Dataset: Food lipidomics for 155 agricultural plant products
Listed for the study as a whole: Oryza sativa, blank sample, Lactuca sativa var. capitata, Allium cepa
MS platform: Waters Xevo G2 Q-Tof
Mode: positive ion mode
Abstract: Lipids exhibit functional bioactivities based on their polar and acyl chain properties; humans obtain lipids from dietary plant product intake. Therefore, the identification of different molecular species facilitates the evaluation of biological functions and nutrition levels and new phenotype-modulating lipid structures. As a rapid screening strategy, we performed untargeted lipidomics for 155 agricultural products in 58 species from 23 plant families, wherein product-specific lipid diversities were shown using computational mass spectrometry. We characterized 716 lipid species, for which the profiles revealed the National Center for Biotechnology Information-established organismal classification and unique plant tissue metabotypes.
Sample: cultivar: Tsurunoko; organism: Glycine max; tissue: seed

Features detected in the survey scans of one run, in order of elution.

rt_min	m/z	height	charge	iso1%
0.47	267.1551	8.3e2	-	-
0.47	272.1467	5.7e2	-	-
0.48	348.2832	1.2e3	-	-
0.48	300.1841	9.1e2	-	-
0.48	214.0939	8.9e2	-	-
0.48	223.1371	8.0e2	-	-
0.48	271.1516	5.7e2	-	-
0.48	251.1640	6.2e2	-	-
0.48	167.1068	1.2e3	-	-
0.48	123.1165	7.0e2	-	-
0.48	103.9537	6.2e2	-	-
0.48	269.1786	5.7e2	-	-
0.49	239.1292	1.1e3	-	-
0.49	225.1129	9.2e2	-	-
0.49	211.0930	7.6e2	-	-
0.49	276.1793	6.2e2	-	-
0.49	165.0919	6.0e2	-	-
0.49	199.1347	6.0e2	-	-
0.49	204.1216	5.5e2	-	-
0.49	291.1963	1.5e3	-	-
0.49	251.1844	8.0e2	-	-
0.49	141.0892	7.2e2	-	-
0.49	256.1588	7.1e2	-	-
0.49	302.2033	6.2e2	-	-
0.49	272.1850	5.9e2	-	-
0.49	185.1535	5.4e2	-	-
0.50	123.0813	1.3e3	-	-
0.50	129.1049	7.2e2	-	-
0.50	215.1292	5.9e2	-	-
0.50	287.1432	5.7e2	-	-
0.50	275.2014	1.5e3	-	-
0.50	149.9292	1.0e3	-	-
0.50	293.2134	8.8e2	-	-
0.50	205.0843	8.0e2	-	-
0.51	304.1812	1.3e3	-	-
0.51	245.1423	9.5e2	-	-
0.51	1070.5713	6.3e2	-	-
0.51	251.1324	5.6e2	-	-
0.51	199.1802	1.1e3	-	-
0.51	262.1650	8.0e2	-	-
